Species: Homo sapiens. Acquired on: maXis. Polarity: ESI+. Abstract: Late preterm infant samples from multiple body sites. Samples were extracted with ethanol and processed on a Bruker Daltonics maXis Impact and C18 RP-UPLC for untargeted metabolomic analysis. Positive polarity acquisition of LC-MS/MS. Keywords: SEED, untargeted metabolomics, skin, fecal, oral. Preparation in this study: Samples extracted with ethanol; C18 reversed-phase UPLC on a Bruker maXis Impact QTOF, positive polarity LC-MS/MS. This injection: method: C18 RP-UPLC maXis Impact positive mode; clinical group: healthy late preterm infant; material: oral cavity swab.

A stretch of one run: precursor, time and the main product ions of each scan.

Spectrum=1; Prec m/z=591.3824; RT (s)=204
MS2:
89.064 [727]
131.077 [105]
133.091 [1000]
137.065 [118]
177.120 [270]
267.168 [251]
275.100 [219]
275.134 [112]
276.102 [111]
281.150 [152]
309.186 [133]
321.178 [195]
337.121 [605]
365.150 [169]

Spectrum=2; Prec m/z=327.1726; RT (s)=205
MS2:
103.059 [88]
121.068 [54]
131.055 [163]
133.070 [154]
135.087 [123]
137.066 [1000]
145.070 [60]
149.066 [56]
151.082 [147]
163.083 [259]
175.084 [84]
199.085 [52]
325.177 [66]
325.214 [292]

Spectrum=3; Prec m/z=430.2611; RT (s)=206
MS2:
81.073 [35]
99.049 [50]
102.095 [48]
115.044 [127]
123.121 [122]
159.073 [235]
216.132 [1000]
217.137 [127]
242.149 [70]
245.081 [52]
263.093 [49]
301.109 [35]
319.118 [82]
430.262 [60]

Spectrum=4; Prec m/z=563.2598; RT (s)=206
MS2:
245.081 [125]
247.104 [374]
249.107 [41]
263.091 [206]
285.143 [49]
301.108 [428]
302.110 [79]
305.148 [57]
319.119 [1000]
320.124 [143]
321.115 [44]
321.142 [46]
337.120 [164]
563.263 [50]

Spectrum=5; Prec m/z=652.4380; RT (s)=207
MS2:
87.048 [63]
89.064 [562]
131.076 [54]
133.092 [1000]
134.096 [80]
175.105 [49]
177.120 [459]
221.147 [85]
265.176 [50]
337.119 [674]
338.122 [134]
635.411 [247]
636.412 [70]
652.438 [136]

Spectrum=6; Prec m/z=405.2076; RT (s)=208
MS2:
107.051 [38]
123.049 [27]
131.054 [42]
133.070 [60]
151.083 [32]
161.066 [75]
163.083 [96]
167.077 [1000]
168.082 [119]
179.080 [27]
181.094 [53]
187.081 [33]
193.094 [115]
405.210 [28]

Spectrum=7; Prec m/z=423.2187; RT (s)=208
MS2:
107.054 [23]
131.055 [32]
133.071 [27]
161.067 [63]
163.083 [68]
167.078 [1000]
168.081 [101]
175.082 [22]
181.094 [38]
187.083 [27]
193.094 [108]
201.100 [27]
219.110 [39]
233.126 [27]

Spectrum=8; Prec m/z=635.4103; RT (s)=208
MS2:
87.048 [126]
89.064 [907]
131.076 [76]
133.092 [1000]
177.120 [349]
291.130 [301]
307.163 [132]
319.167 [80]
321.145 [368]
323.160 [216]
337.119 [199]
351.192 [119]
353.205 [64]
365.150 [137]

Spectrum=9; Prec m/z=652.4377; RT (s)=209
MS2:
87.049 [23]
89.064 [125]
133.092 [210]
177.120 [82]
221.148 [21]
307.164 [88]
337.119 [1000]
338.122 [199]
339.124 [35]
351.194 [32]
367.225 [21]
635.415 [43]
652.439 [33]

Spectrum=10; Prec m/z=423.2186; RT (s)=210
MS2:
145.072 [80]
163.084 [70]
167.077 [1000]
168.082 [119]
173.068 [124]
174.070 [75]
193.094 [113]
205.094 [93]
206.096 [110]
217.094 [89]
218.098 [84]
331.130 [66]
421.206 [65]
423.217 [165]

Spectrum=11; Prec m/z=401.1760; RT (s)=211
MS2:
107.054 [236]
159.087 [228]
167.077 [1000]
187.083 [284]
211.103 [920]
217.095 [980]
227.069 [214]
245.082 [535]
247.111 [416]
263.091 [491]
271.110 [290]
315.100 [669]
330.122 [463]
383.171 [355]

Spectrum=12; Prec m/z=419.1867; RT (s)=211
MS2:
145.071 [348]
167.077 [602]
173.067 [1000]
174.071 [124]
190.071 [400]
203.079 [175]
205.095 [920]
206.098 [129]
217.095 [780]
235.106 [124]
247.106 [126]
315.099 [260]
330.124 [253]
383.177 [197]

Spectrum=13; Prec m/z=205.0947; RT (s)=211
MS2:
91.059 [168]
102.051 [197]
115.060 [1000]
117.075 [283]
130.047 [336]
145.070 [536]
147.050 [351]
153.028 [90]
155.067 [329]
171.039 [88]
173.066 [166]
175.045 [205]
189.051 [175]
190.071 [375]

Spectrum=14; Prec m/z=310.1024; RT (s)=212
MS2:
105.040 [213]
107.090 [444]
109.067 [211]
119.091 [244]
149.103 [337]
163.119 [251]
179.093 [297]
225.099 [844]
227.069 [539]
245.080 [1000]
251.118 [668]
263.092 [571]
293.147 [444]
308.166 [865]

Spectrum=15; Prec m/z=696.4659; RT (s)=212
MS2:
87.048 [78]
89.064 [530]
131.075 [66]
133.092 [1000]
134.095 [84]
175.104 [65]
177.120 [465]
221.149 [103]
415.180 [43]
509.227 [44]
511.241 [130]
679.439 [208]
680.444 [66]
696.466 [174]

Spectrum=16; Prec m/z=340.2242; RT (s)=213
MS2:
73.032 [97]
89.065 [124]
105.038 [1000]
106.042 [57]
109.068 [56]
133.091 [158]
163.082 [737]
181.057 [133]
245.079 [63]
267.165 [61]
311.101 [67]
321.185 [66]
338.121 [127]
338.186 [77]

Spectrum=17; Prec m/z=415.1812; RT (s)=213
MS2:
171.041 [30]
173.066 [26]
189.052 [42]
205.093 [24]
209.057 [55]
211.116 [41]
227.069 [276]
245.080 [848]
246.084 [98]
263.092 [1000]
264.095 [105]
281.103 [50]
415.183 [60]

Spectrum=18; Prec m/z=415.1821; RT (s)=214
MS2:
145.072 [58]
149.067 [50]
173.067 [160]
205.095 [104]
209.058 [58]
211.117 [93]
217.095 [83]
227.070 [332]
245.079 [1000]
246.086 [131]
263.092 [950]
264.095 [134]
281.104 [68]
415.178 [51]

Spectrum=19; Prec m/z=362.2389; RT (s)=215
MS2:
73.033 [290]
80.059 [131]
89.064 [812]
102.073 [242]
105.039 [861]
106.041 [108]
107.052 [89]
111.080 [68]
124.087 [62]
133.092 [523]
137.067 [132]
163.083 [1000]
164.087 [137]
177.118 [65]

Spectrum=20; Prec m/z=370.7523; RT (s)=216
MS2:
73.033 [191]
87.047 [138]
89.064 [1000]
102.073 [166]
107.055 [118]
109.107 [118]
121.106 [103]
124.085 [128]
133.092 [798]
135.123 [109]
177.120 [266]
211.176 [110]
281.197 [112]
368.229 [150]

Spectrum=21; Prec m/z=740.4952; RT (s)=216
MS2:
87.048 [74]
89.064 [438]
107.053 [48]
131.077 [63]
133.092 [1000]
175.105 [73]
177.120 [438]
221.148 [104]
268.109 [95]
498.224 [111]
498.725 [70]
723.469 [222]
724.473 [63]
740.494 [226]

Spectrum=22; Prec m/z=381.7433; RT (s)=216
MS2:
89.064 [1000]
107.055 [297]
133.093 [969]
177.119 [453]
196.096 [266]
207.064 [437]
218.108 [354]
233.079 [371]
240.121 [228]
251.092 [739]
277.108 [521]
359.200 [485]
365.163 [285]
365.208 [211]

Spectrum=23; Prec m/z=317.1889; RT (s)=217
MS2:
105.039 [374]
106.042 [29]
107.054 [990]
108.058 [80]
121.071 [33]
133.071 [248]
145.072 [69]
147.087 [124]
149.067 [1000]
150.070 [96]
161.104 [42]
187.120 [56]
211.086 [28]
237.103 [27]

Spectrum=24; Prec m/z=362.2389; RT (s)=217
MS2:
89.065 [187]
99.049 [66]
105.038 [781]
107.056 [100]
109.070 [93]
119.090 [92]
133.091 [98]
141.097 [66]
145.108 [66]
149.066 [63]
163.083 [1000]
167.076 [68]
233.102 [131]
345.196 [282]

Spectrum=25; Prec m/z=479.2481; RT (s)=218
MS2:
107.054 [1000]
108.057 [76]
131.055 [38]
133.072 [260]
147.088 [109]
149.066 [98]
161.103 [112]
173.070 [60]
187.120 [249]
188.126 [56]
233.091 [42]
281.165 [165]
282.172 [43]
479.248 [34]

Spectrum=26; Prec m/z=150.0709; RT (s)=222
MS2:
77.043 [222]
95.054 [291]
105.040 [1000]
106.044 [89]

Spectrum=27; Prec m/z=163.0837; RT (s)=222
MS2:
77.043 [141]
95.054 [317]
98.978 [42]
100.997 [111]
105.041 [1000]
106.044 [69]
116.992 [35]
119.007 [127]
135.003 [46]
137.019 [101]
145.026 [87]

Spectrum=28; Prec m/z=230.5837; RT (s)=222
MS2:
77.043 [76]
95.054 [109]
105.039 [1000]
106.043 [106]
149.067 [517]
150.071 [81]
161.000 [102]
163.036 [41]
179.011 [250]
180.014 [28]
197.022 [436]
198.025 [31]
215.034 [678]
216.036 [61]

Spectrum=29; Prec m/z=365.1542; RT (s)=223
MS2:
105.038 [1000]
107.054 [196]
109.070 [137]
149.066 [291]
163.036 [255]
179.009 [153]
197.022 [254]
215.035 [469]
230.081 [256]
267.069 [167]
285.078 [277]
349.214 [463]
363.194 [240]
365.157 [583]

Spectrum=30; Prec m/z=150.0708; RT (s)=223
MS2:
77.043 [229]
95.054 [336]
96.058 [21]
105.040 [1000]
106.045 [71]
